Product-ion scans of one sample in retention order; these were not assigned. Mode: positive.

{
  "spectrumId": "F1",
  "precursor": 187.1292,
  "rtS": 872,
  "ms2": {"88.0187": 1000, "89.0164": 76, "90.0131": 155, "105.0459": 162, "106.0585": 30, "109.0603": 40, "115.0598": 40, "125.0356": 31, "131.0522": 56}
}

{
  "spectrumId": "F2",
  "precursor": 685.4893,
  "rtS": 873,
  "ms2": {"100.0348": 87, "102.0889": 95, "325.2492": 124, "345.2517": 79, "347.2302": 64, "361.2454": 169, "385.2469": 302, "386.2476": 67, "443.3606": 63, "525.3659": 1000, "526.3665": 401, "527.3736": 63, "541.3571": 86, "685.4860": 530}
}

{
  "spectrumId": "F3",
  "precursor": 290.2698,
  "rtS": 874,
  "ms2": {"93.0489": 22, "99.0261": 23, "103.0541": 32, "105.0667": 38, "109.0313": 28, "110.1008": 23, "132.0837": 30, "148.0340": 25, "256.0974": 23, "271.0878": 60, "272.0395": 94, "272.2617": 374, "288.1298": 23, "290.2711": 1000}
}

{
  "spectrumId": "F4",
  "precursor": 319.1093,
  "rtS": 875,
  "ms2": {"116.0490": 62, "144.0458": 76, "255.0969": 183, "256.0978": 284, "257.0983": 57, "271.0865": 33, "272.0890": 77, "273.1042": 1000, "274.1022": 289, "292.0993": 69, "301.1074": 71, "302.0986": 35, "302.1793": 54}
}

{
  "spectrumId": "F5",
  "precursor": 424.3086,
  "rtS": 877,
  "ms2": {"105.0729": 48, "107.0820": 49, "130.0610": 46, "145.1031": 51, "335.2444": 109, "353.2491": 1000, "354.2549": 268, "355.2655": 174, "371.2590": 908, "372.2672": 205, "373.2774": 182, "389.2721": 195, "390.2683": 52, "422.2469": 59}
}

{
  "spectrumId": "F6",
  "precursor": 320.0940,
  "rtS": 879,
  "ms2": {"103.0508": 154, "104.0510": 136, "105.0372": 123, "115.0534": 83, "133.0490": 168, "256.0822": 543, "257.0832": 130, "273.1023": 516, "274.0891": 986, "275.0922": 207, "292.1008": 715, "293.1021": 144, "302.0829": 393, "320.0930": 1000}
}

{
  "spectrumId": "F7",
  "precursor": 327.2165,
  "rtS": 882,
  "ms2": {"91.0498": 838, "95.0760": 478, "105.0689": 596, "107.0795": 441, "109.0968": 640, "116.0635": 357, "119.0899": 507, "267.1979": 371, "273.1939": 658, "274.1845": 541, "275.1969": 386, "291.1889": 1000, "309.1965": 423, "325.2039": 364}
}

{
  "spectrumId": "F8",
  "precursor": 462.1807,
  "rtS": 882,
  "ms2": {"130.0666": 500, "271.1035": 140, "275.1187": 325, "309.1058": 157, "310.0899": 175, "313.1670": 152, "317.1121": 158, "320.1151": 155, "405.1345": 136, "416.1496": 167, "444.1692": 1000, "445.1786": 237, "445.2873": 213, "460.2683": 369}
}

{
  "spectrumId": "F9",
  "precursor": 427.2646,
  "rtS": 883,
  "ms2": {"91.0551": 41, "105.0653": 100, "119.0943": 37, "335.2499": 43, "336.2347": 38, "353.2528": 442, "354.2607": 240, "355.2608": 60, "367.1115": 48, "371.2584": 557, "372.2620": 308, "373.2713": 87, "410.2748": 44, "427.2655": 1000}
}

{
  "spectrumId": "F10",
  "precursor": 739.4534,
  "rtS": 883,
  "ms2": {"367.2091": 51, "385.2056": 41, "395.2422": 101, "397.2183": 39, "415.2424": 70, "467.2237": 38, "479.3118": 33, "480.3063": 110, "481.2985": 36, "497.3252": 103, "498.3224": 67, "549.2835": 34, "579.3409": 59, "739.4547": 1000}
}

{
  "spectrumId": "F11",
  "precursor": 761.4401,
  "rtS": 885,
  "ms2": {"109.0986": 38, "130.0619": 39, "327.2114": 44, "342.0795": 51, "355.2411": 30, "367.2113": 108, "369.2302": 73, "375.0892": 30, "418.1779": 49, "419.1878": 76, "420.1526": 31, "428.1632": 32, "434.0618": 85, "761.4344": 1000}
}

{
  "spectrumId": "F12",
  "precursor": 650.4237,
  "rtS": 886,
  "ms2": {"119.0847": 54, "274.0791": 56, "319.1909": 104, "321.1768": 53, "323.1789": 178, "349.1558": 59, "353.2220": 99, "355.2485": 82, "356.1810": 52, "357.1268": 56, "367.0659": 54, "449.1208": 48, "648.2012": 88, "650.4191": 1000}
}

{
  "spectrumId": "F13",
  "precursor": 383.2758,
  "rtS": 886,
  "ms2": {"94.0654": 24, "103.0456": 22, "111.9191": 23, "302.1954": 22, "313.1709": 23, "325.1961": 27, "338.1769": 27, "346.0790": 22, "350.1624": 109, "365.1370": 27, "367.1155": 44, "371.2320": 44, "381.2624": 58, "383.2734": 1000}
}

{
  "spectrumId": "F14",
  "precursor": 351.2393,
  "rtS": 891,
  "ms2": {"100.0368": 233, "102.0897": 1000, "103.0932": 75, "123.1156": 185, "283.1306": 95, "301.1652": 88, "315.2094": 277, "316.2070": 88, "318.1111": 89, "331.1081": 177, "331.2149": 259, "332.1115": 78, "333.2177": 250, "341.2448": 287}
}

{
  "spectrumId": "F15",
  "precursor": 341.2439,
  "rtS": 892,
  "ms2": {"97.0650": 135, "123.0789": 91, "136.0281": 94, "279.0653": 1000, "280.0685": 115, "281.0667": 127, "289.1921": 156, "295.1089": 224, "296.2085": 115, "300.1202": 89, "307.1766": 158, "326.0910": 394, "339.1119": 132, "341.2465": 334}
}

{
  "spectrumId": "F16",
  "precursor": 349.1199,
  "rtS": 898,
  "ms2": {"102.0888": 106, "255.0931": 58, "256.0995": 137, "257.1084": 164, "258.1096": 48, "285.1042": 103, "303.1138": 1000, "304.1154": 258, "331.1081": 35, "349.1219": 76}
}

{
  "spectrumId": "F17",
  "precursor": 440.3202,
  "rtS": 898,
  "ms2": {"105.0724": 514, "115.0691": 436, "117.0928": 1000, "143.0850": 301, "278.0745": 272, "325.1535": 288, "352.1284": 342, "352.2030": 288, "385.2315": 477, "387.2526": 346, "398.3372": 259, "408.1051": 498, "423.1538": 296, "438.3041": 766}
}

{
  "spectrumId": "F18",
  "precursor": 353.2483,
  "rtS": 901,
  "ms2": {"105.0723": 69, "129.0676": 74, "143.0867": 107, "145.1007": 80, "271.1707": 460, "272.1744": 102, "285.1849": 144, "297.1854": 250, "311.2047": 99, "317.2271": 329, "318.2294": 104, "335.2380": 593, "336.2394": 174, "353.2486": 1000}
}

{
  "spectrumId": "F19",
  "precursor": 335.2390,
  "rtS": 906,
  "ms2": {"95.0791": 120, "105.0747": 270, "128.0634": 112, "167.0869": 112, "227.1317": 162, "279.2166": 281, "280.0830": 173, "297.2113": 213, "301.1729": 173, "309.1410": 156, "316.2169": 148, "317.2178": 1000, "318.2321": 521, "333.0941": 184}
}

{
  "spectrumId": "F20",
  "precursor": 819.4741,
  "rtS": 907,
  "ms2": {"130.0652": 561, "131.0686": 105, "284.1417": 49, "296.1404": 266, "297.1458": 116, "413.1978": 1000, "414.2003": 516, "415.1886": 114, "416.2023": 59}
}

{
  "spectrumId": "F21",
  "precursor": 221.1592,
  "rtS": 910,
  "ms2": {"70.9513": 1000, "95.0099": 344, "99.0379": 422, "104.0556": 500, "107.0653": 411, "108.1042": 67, "110.0433": 578, "115.0489": 367, "121.0283": 489, "124.8749": 100, "128.0427": 544, "135.1092": 289}
}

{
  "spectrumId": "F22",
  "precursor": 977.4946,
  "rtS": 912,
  "ms2": {"144.0768": 110, "361.1253": 229, "362.1224": 103, "363.1335": 747, "364.1354": 554, "379.1277": 1000, "380.1320": 711, "381.1251": 216, "555.1701": 110, "571.2227": 946, "572.2256": 852, "573.2354": 300, "574.2501": 111, "576.1768": 767}
}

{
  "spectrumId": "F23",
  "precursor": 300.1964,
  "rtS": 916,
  "ms2": {"95.0500": 30, "96.0340": 22, "102.0406": 26, "103.0477": 22, "126.0345": 35, "130.0651": 611, "131.0702": 36, "143.0800": 21, "158.0569": 182, "281.0338": 28, "283.0545": 302, "284.0782": 33, "298.2382": 34, "300.1920": 1000}
}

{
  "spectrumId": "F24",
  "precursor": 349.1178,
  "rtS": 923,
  "ms2": {"255.0927": 70, "256.0998": 311, "257.1069": 369, "258.1088": 102, "285.1023": 79, "286.1044": 34, "303.1135": 1000, "304.1146": 199, "331.1070": 43, "349.1218": 82}
}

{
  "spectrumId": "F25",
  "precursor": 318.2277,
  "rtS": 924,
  "ms2": {"91.0507": 38, "95.0812": 43, "99.0731": 33, "105.0662": 56, "107.0874": 93, "109.0962": 33, "117.0681": 46, "125.0616": 53, "265.1807": 1000, "266.1842": 212, "273.0970": 34, "283.1900": 493, "284.1898": 85}
}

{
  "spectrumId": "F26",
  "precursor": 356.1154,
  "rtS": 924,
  "ms2": {"95.0480": 363, "123.0417": 311, "129.0469": 138, "130.0583": 131, "142.0700": 142, "269.1064": 158, "297.1021": 442, "298.0896": 394, "310.1403": 185, "311.1578": 131, "313.0995": 336, "314.1063": 345, "315.1100": 1000, "316.1016": 121}
}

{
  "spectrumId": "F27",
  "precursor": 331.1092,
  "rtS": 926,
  "ms2": {"102.0453": 38, "105.0567": 31, "128.0498": 65, "129.0563": 344, "130.0609": 53, "133.0516": 119, "134.0541": 13, "161.0489": 16, "285.1013": 16, "287.1191": 45, "331.1094": 1000}
}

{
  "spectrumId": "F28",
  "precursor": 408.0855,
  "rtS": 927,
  "ms2": {"105.0754": 368, "329.0455": 170, "335.2312": 207, "353.2524": 330, "354.2550": 213, "364.0980": 180, "371.2623": 420, "372.2344": 223, "379.0963": 180, "389.2677": 530, "390.2821": 229, "392.2913": 170, "406.2587": 470, "408.0802": 1000}
}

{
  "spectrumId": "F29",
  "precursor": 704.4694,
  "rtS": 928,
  "ms2": {"100.1096": 121, "130.0698": 67, "285.1007": 42, "323.1837": 144, "331.1091": 1000, "332.1135": 246, "334.1172": 50, "351.2101": 57, "355.1972": 53, "371.2453": 126, "372.2411": 59, "408.0841": 536, "409.0815": 42, "704.4696": 909}
}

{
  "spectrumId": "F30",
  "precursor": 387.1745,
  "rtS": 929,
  "ms2": {"288.0699": 64, "294.0914": 178, "322.0884": 130, "340.0981": 444, "341.1053": 89, "353.1713": 47, "354.1748": 64, "355.1885": 62, "369.1964": 49, "370.2042": 192, "371.2113": 123, "372.2060": 37, "385.2245": 101, "387.1764": 1000}
}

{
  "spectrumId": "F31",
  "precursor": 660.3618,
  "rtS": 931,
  "ms2": {"109.1002": 72, "129.0629": 50, "133.0504": 47, "288.1070": 64, "295.2219": 73, "300.1056": 54, "302.1090": 42, "315.1277": 161, "330.1505": 702, "331.1106": 1000, "332.1448": 380, "333.1653": 96, "353.2288": 85, "660.3591": 850}
}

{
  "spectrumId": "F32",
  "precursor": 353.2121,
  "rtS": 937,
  "ms2": {"269.1579": 70, "272.0845": 62, "291.2044": 125, "304.0931": 68, "310.1503": 80, "315.1072": 77, "316.1135": 103, "317.1300": 84, "317.1974": 73, "331.1454": 383, "340.1332": 64, "341.1175": 126, "345.1433": 65, "351.2141": 1000}
}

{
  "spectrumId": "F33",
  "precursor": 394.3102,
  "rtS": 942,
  "ms2": {"98.0935": 111, "99.0938": 13, "107.0838": 12, "130.0712": 8, "143.0952": 6, "267.1739": 8, "350.2935": 10, "351.0627": 7, "364.1909": 21, "376.0843": 11, "377.2220": 8, "379.2687": 10, "392.2873": 12, "394.3103": 1000}
}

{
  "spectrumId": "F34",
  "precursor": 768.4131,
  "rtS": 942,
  "ms2": {"316.0975": 145, "317.1072": 55, "352.2036": 36, "360.1202": 30, "362.1028": 167, "363.1158": 63, "366.1717": 29, "397.1816": 29, "408.1757": 28, "409.1786": 43, "526.2797": 43, "753.4761": 54, "766.4223": 70, "768.4081": 1000}
}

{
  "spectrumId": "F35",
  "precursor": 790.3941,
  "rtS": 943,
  "ms2": {"304.1573": 95, "316.1022": 162, "317.1194": 134, "362.1069": 180, "384.0814": 671, "385.0988": 200, "395.1948": 103, "429.1465": 247, "431.1613": 174, "432.1249": 184, "433.1889": 120, "461.2403": 112, "492.1308": 97, "790.3843": 1000}
}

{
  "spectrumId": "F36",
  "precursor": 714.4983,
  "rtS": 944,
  "ms2": {"316.1016": 16, "317.1048": 10, "351.2136": 20, "352.2220": 9, "353.2278": 32, "354.2302": 11, "361.2374": 12, "362.1020": 19, "363.1091": 11, "371.2644": 8, "384.0817": 30, "385.0815": 9, "393.2238": 8, "714.4955": 1000}
}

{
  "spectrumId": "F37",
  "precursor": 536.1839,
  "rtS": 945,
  "ms2": {"143.0622": 127, "188.0743": 214, "257.1090": 190, "271.1107": 188, "315.1094": 291, "316.1084": 167, "331.1125": 146, "361.1146": 1000, "362.1202": 212, "364.1276": 203, "371.1427": 143, "420.0930": 172, "518.2732": 131, "534.2747": 243}
}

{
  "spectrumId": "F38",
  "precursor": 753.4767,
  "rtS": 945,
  "ms2": {"316.1000": 30, "367.2372": 34, "385.2029": 50, "393.2249": 43, "429.2543": 28, "494.3132": 112, "495.3290": 40, "511.3438": 115, "512.3391": 73, "565.3566": 54, "566.3563": 31, "593.3491": 41, "735.4565": 29, "753.4728": 1000}
}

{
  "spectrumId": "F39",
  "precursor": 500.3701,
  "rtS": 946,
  "ms2": {"117.0901": 735, "130.0655": 442, "266.1445": 370, "285.1223": 529, "293.2180": 413, "307.1524": 390, "309.1251": 404, "320.1024": 365, "439.0730": 423, "463.2882": 582, "465.2581": 447, "483.0926": 399, "483.3546": 1000, "498.1824": 553}
}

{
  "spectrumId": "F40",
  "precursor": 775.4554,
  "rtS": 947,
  "ms2": {"353.2376": 21, "371.2615": 10, "389.2769": 16, "414.1869": 10, "424.3041": 10, "433.2201": 15, "447.2196": 12, "448.3094": 19, "451.2300": 16, "574.2634": 12, "603.3284": 12, "615.3322": 11, "634.3229": 13, "775.4520": 1000}
}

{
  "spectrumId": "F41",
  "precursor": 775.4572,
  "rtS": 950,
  "ms2": {"353.2507": 12, "389.2685": 16, "424.3128": 9, "429.2614": 9, "448.2850": 10, "451.2225": 11, "466.2199": 11, "567.3131": 15, "603.3212": 11, "633.3427": 20, "634.3533": 12, "729.4492": 12, "757.4324": 12, "775.4533": 1000}
}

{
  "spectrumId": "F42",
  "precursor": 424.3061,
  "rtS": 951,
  "ms2": {"105.0710": 62, "335.2366": 109, "353.2482": 866, "354.2501": 183, "371.2581": 1000, "372.2625": 225, "389.2688": 180, "390.2755": 34}
}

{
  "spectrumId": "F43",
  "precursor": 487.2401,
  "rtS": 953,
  "ms2": {"273.0768": 12, "274.0861": 17, "290.1190": 170, "291.1263": 51, "314.1157": 20, "315.1262": 16, "441.1684": 17, "442.1583": 28, "443.1743": 19, "455.1518": 13, "457.1905": 61, "458.1881": 28, "471.1959": 21, "487.2388": 1000}
}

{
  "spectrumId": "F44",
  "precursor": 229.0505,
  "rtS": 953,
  "ms2": {"86.0003": 63, "89.0324": 201, "93.0505": 42, "95.0818": 124, "103.0492": 47, "107.0524": 76, "109.1037": 113, "115.0588": 79, "116.0481": 1000, "117.0575": 157, "134.0569": 72, "144.0455": 601, "145.0525": 61, "157.0815": 42}
}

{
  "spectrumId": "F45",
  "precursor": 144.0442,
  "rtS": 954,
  "ms2": {"111.9568": 162, "112.9425": 111, "113.0320": 1000, "118.0809": 162, "126.0282": 293, "144.0435": 444}
}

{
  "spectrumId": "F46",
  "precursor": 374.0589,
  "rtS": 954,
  "ms2": {"105.0606": 99, "130.0673": 92, "272.0550": 277, "273.0487": 256, "300.0506": 493, "301.0531": 142, "328.0597": 848, "329.0627": 206, "330.1208": 1000, "346.0533": 394, "347.0489": 118, "354.2682": 83, "355.2628": 123, "372.2419": 194}
}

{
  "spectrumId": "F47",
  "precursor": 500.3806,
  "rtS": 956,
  "ms2": {"117.0877": 768, "142.0609": 155, "145.0934": 150, "175.1342": 144, "309.2312": 340, "325.0917": 169, "331.2000": 150, "346.0770": 161, "350.2651": 152, "410.1281": 173, "469.1778": 173, "483.3495": 1000, "484.3490": 228, "498.2415": 213}
}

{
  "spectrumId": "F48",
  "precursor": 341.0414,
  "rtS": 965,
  "ms2": {"130.0636": 157, "261.0478": 109, "262.0585": 93, "263.0591": 31, "295.0362": 1000, "296.0372": 289, "297.0327": 108, "341.0392": 63}
}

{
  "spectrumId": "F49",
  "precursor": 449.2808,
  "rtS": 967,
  "ms2": {"122.0588": 73, "144.0709": 49, "288.1964": 77, "289.1994": 34, "306.2067": 1000, "307.2094": 176, "449.2809": 671}
}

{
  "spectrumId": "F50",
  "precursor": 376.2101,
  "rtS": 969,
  "ms2": {"110.0569": 16, "134.0591": 37, "152.0712": 16, "300.0916": 28, "302.0814": 29, "313.1598": 16, "317.0925": 62, "327.0712": 17, "328.1072": 21, "345.0880": 176, "346.0916": 49, "347.0786": 16, "374.1537": 15, "376.2121": 1000}
}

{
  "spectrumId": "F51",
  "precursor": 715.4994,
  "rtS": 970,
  "ms2": {"100.0368": 83, "102.0890": 218, "256.2286": 37, "355.2601": 247, "356.2613": 61, "361.2459": 955, "362.2477": 195, "401.2378": 109, "443.2457": 64, "473.3708": 43, "555.3757": 1000, "556.3796": 343, "557.3795": 78, "715.5049": 635}
}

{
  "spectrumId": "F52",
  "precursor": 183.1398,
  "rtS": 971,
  "ms2": {"81.0644": 103, "93.0567": 127, "94.0778": 106, "95.0828": 1000, "99.0689": 90, "104.0618": 114, "107.0501": 135, "109.0986": 241, "110.0180": 106, "110.0951": 241, "113.0540": 175, "119.0908": 132, "137.1251": 106, "155.1367": 119}
}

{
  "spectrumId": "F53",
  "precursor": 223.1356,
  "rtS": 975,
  "ms2": {"89.0447": 408, "91.0487": 874, "92.0633": 340, "101.0826": 515, "107.0850": 330, "115.0521": 1000, "121.0768": 379, "130.0652": 398, "141.0671": 359, "193.0867": 388}
}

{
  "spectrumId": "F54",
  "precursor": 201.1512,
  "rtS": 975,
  "ms2": {"91.0506": 192, "95.0831": 1000, "96.0858": 180, "99.0833": 58, "105.0661": 231, "106.0669": 89, "111.1199": 52, "115.0666": 81, "117.0589": 53, "119.0841": 60, "124.0692": 55, "137.1314": 109, "155.1449": 93, "156.0724": 58}
}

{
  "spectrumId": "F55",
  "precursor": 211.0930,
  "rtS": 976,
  "ms2": {"113.0383": 33, "114.0420": 35, "115.0538": 1000, "116.0557": 136, "139.0543": 60, "140.0494": 333, "141.0552": 93, "142.0630": 58, "167.0625": 44, "168.0696": 71, "169.0765": 101, "211.0923": 52}
}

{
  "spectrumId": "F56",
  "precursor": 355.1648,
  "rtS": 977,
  "ms2": {"95.0813": 30, "271.0888": 33, "309.1609": 956, "310.1607": 163, "321.1766": 29, "335.2209": 65, "336.2245": 32, "337.2317": 32, "338.1571": 29, "353.2304": 592, "355.1656": 1000}
}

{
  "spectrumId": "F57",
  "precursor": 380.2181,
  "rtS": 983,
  "ms2": {"130.0667": 16, "263.1276": 13, "291.1920": 24, "298.1368": 120, "304.0999": 10, "316.0916": 23, "321.1660": 14, "325.2552": 15, "337.1423": 11, "344.1095": 11, "351.2294": 15, "363.1649": 24, "378.2617": 49, "380.2154": 1000}
}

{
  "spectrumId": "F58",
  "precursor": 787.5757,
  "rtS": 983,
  "ms2": {"271.2020": 427, "325.2545": 663, "343.2587": 899, "351.2202": 377, "353.2337": 1000, "354.2483": 369, "361.2726": 995, "362.1000": 648, "373.2661": 581, "379.1227": 265, "379.2777": 417, "380.2502": 326, "381.1941": 284, "459.2469": 398}
}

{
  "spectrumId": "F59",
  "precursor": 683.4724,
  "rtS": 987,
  "ms2": {"257.1223": 45, "261.1037": 39, "273.1045": 35, "275.1171": 147, "279.1573": 35, "351.2270": 79, "353.2331": 1000, "354.2359": 220, "355.2629": 175, "356.2621": 115, "373.2761": 192, "374.2850": 129, "426.3324": 154, "681.3325": 37}
}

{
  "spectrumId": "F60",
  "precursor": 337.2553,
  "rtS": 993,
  "ms2": {"127.0720": 292, "261.1182": 200, "279.1277": 286, "285.2078": 326, "291.1308": 206, "293.2159": 389, "294.1959": 194, "302.1452": 211, "303.1527": 183, "318.1837": 251, "319.2432": 1000, "330.1066": 229, "331.2018": 303, "335.1567": 194}
}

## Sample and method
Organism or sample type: Bacteria (unidentified marine isolate)
MS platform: micrOTOF-Q II
Sample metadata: insecticidal activity class: C; setting: cnidarian-associated; method: C18 reverse phase, ESI positive, micrOTOF-Q II; extract: ethyl acetate; material: bacterial culture extract; medium: A1 liquid medium
Project: Dataset Creation from GNPS Molcular Networking
Tags: Marine, Bacteria
